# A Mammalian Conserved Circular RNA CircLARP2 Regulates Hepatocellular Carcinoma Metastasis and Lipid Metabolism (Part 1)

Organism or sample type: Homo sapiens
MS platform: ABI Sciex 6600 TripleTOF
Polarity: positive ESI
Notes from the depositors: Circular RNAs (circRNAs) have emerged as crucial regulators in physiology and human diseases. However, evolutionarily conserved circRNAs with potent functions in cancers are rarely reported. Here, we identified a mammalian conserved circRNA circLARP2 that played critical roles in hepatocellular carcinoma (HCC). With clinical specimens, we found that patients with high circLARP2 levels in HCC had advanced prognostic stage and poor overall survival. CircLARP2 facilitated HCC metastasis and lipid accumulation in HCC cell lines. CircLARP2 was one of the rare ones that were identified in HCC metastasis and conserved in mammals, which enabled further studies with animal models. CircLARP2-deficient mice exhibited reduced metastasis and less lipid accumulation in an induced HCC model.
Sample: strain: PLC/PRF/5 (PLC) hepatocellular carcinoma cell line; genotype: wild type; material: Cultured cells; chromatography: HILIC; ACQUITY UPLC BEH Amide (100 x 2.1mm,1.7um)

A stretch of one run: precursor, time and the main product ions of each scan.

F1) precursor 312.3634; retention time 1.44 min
**S (50-100%)** 312.3656
**M (10-50%)** 81.0681	130.0811	209.1094

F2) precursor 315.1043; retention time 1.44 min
**S (50-100%)** 67.0534	157.0726	159.0832	269.1017	272.0813

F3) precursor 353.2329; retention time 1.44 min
**S (50-100%)** 136.0574	307.0956

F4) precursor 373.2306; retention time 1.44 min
**S (50-100%)** 46.0649	73.0443	89.0546	213.0784	266.9851	270.2347	270.2486	284.0997	355.0777

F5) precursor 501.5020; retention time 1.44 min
**S (50-100%)** 256.2711	327.1677	399.0311

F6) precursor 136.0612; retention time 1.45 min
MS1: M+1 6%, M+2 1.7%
**S (50-100%)** 119.0428
**M (10-50%)** 65.0367	67.0316	77.0391	78.0389	91.0495	91.0602	92.0282	93.0434	93.0651	94.0437	106.0675	107.0728	109.0477	109.0580	121.0937

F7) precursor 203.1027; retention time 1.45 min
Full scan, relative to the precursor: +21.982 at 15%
**S (50-100%)** 84.0301	99.0513	130.0667	132.0470
**M (10-50%)** 59.0471	77.0379	83.0475	124.0574	127.0443	157.0691
**W (0-10%)** 41.0389	44.0475	56.0466	74.0203	74.0300	81.0416	82.0644	100.0805	103.0530	104.0525	109.0375	112.0261	123.0562	152.0484	152.0588	156.0686	158.0551	167.0808

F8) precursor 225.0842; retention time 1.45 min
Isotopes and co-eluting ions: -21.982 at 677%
**S (50-100%)** 88.0747	105.0310	218.2124
**M (10-50%)** 57.0717	71.0797	77.0354	95.0535	95.0822	98.9786	123.0702	209.0139

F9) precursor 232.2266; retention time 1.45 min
**S (50-100%)** 161.0798
**M (10-50%)** 133.0906	146.0561	160.0755
**W (0-10%)** 132.0809

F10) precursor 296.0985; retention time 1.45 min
**S (50-100%)** 136.0590	164.0882	262.2397
**M (10-50%)** 59.0493	70.0645	95.0850	101.0613	136.0738	149.0243	150.0640

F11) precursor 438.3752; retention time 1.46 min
**S (50-100%)** 45.0331	89.0573	133.0873	239.1336
**M (10-50%)** 89.0626	239.1553	266.2715	266.2830

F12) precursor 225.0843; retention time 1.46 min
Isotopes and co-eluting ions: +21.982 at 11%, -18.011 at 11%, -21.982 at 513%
**S (50-100%)** 45.0322
**M (10-50%)** 57.0366	69.0705	77.0366	89.0533	95.0822	165.0706

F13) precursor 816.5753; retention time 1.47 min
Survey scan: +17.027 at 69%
**S (50-100%)** 184.0758	816.5720
**M (10-50%)** 184.0911	185.0743

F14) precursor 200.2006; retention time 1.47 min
**S (50-100%)** 88.0760	95.0836	98.9813

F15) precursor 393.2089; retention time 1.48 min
**S (50-100%)** 393.2082
**W (0-10%)** 150.0157	331.3007

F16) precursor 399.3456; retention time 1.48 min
**S (50-100%)** 255.1969	296.2979

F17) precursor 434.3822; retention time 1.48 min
**S (50-100%)** 328.3200	434.3835
**M (10-50%)** 45.0312	89.0586	133.0840	134.0894	135.0952	328.3276	372.3405

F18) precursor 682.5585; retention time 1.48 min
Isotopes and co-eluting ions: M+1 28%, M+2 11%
**S (50-100%)** 682.5678
**M (10-50%)** 264.2666	328.3200	490.4852	502.4802	520.4671	520.5024

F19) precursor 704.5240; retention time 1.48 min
**S (50-100%)** 184.0739
**M (10-50%)** 185.0781

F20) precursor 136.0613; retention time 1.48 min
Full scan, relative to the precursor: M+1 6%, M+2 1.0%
**S (50-100%)** 65.0367	91.0535	119.0336	136.0590
**M (10-50%)** 65.0118	67.0247	92.0283	93.0529	94.0383	94.0628	107.0510	108.0434	109.0111	117.0549	120.0784	121.0922

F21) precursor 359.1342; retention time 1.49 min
**S (50-100%)** 116.0506	256.2621	270.2856	285.0954	318.2870	341.3511
**M (10-50%)** 71.0844	88.0140	88.0259	88.0721	99.0443	109.1035	117.0489	198.0509	203.0818	242.0806	243.0633	275.1076	341.3719	342.1122

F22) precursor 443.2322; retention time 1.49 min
**S (50-100%)** 443.2144	443.2263
**M (10-50%)** 441.8369	443.1493	443.2026	443.2884	443.3120

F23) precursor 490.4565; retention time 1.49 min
**S (50-100%)** 89.0639
**M (10-50%)** 133.0857	351.3250

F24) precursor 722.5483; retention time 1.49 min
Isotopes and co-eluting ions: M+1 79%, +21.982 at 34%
**S (50-100%)** 359.2658
**M (10-50%)** 364.2558

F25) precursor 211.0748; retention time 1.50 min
**S (50-100%)** 70.0621	86.0607	98.0608	114.0550
**M (10-50%)** 55.0193	70.0715	84.0404	114.0490	129.0654	165.0779	183.0687

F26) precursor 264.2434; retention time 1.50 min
**S (50-100%)** 89.0772	105.0742	117.0519	202.2036	202.2176	207.0318	246.2173

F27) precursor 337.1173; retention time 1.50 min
**S (50-100%)** 57.0674	176.0679	248.0818	274.0923	278.0967	320.0871

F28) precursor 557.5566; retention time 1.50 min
**S (50-100%)** 133.0890	256.2689	371.2189

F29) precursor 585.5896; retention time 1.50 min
**S (50-100%)** 177.1062	256.2644	372.2159

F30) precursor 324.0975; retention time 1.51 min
**S (50-100%)** 189.0547
**M (10-50%)** 61.0045	87.0412	101.0542	189.0431	251.0832

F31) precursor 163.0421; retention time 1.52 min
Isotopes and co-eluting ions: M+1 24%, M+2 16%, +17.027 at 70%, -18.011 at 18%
**S (50-100%)** 45.0331	117.0595	130.0619
**M (10-50%)** 80.0428	84.0417	86.0451	91.0173	91.0508	106.0719	130.0667	132.0696

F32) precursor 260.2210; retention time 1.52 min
**S (50-100%)** 86.0959
**M (10-50%)** 57.0706	70.0621	72.0795	100.0664	106.0835	152.1056	156.1757	242.2140

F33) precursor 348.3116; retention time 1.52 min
**S (50-100%)** 256.2689

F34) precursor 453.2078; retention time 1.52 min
**S (50-100%)** 45.0341	250.0800

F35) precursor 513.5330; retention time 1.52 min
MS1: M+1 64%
**S (50-100%)** 284.2916
**M (10-50%)** 256.2599	284.3082

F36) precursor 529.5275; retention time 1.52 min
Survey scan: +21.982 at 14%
**S (50-100%)** 529.5309
**M (10-50%)** 89.0520	122.0699	256.2486	256.2621	284.2916	408.2772

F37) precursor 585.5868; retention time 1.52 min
**S (50-100%)** 585.5927
**M (10-50%)** 256.2576	299.1227

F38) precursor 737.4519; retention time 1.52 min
**S (50-100%)** 335.0971	585.5961	719.4203	719.4617

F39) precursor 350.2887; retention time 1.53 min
**S (50-100%)** 244.2149	244.2281	244.2391
**M (10-50%)** 116.0613	200.1926	288.2504	350.2856

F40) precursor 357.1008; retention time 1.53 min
**S (50-100%)** 263.0096	263.0415
**M (10-50%)** 43.0184	73.0491	136.0607	154.9944	198.0392	198.0629	211.0302	211.0669	211.0955	213.0539	221.0594	223.0885	243.0678	243.0875	261.0284	262.0124	268.0610	269.0443	273.0884	274.0832	284.0785	284.2206	357.0959
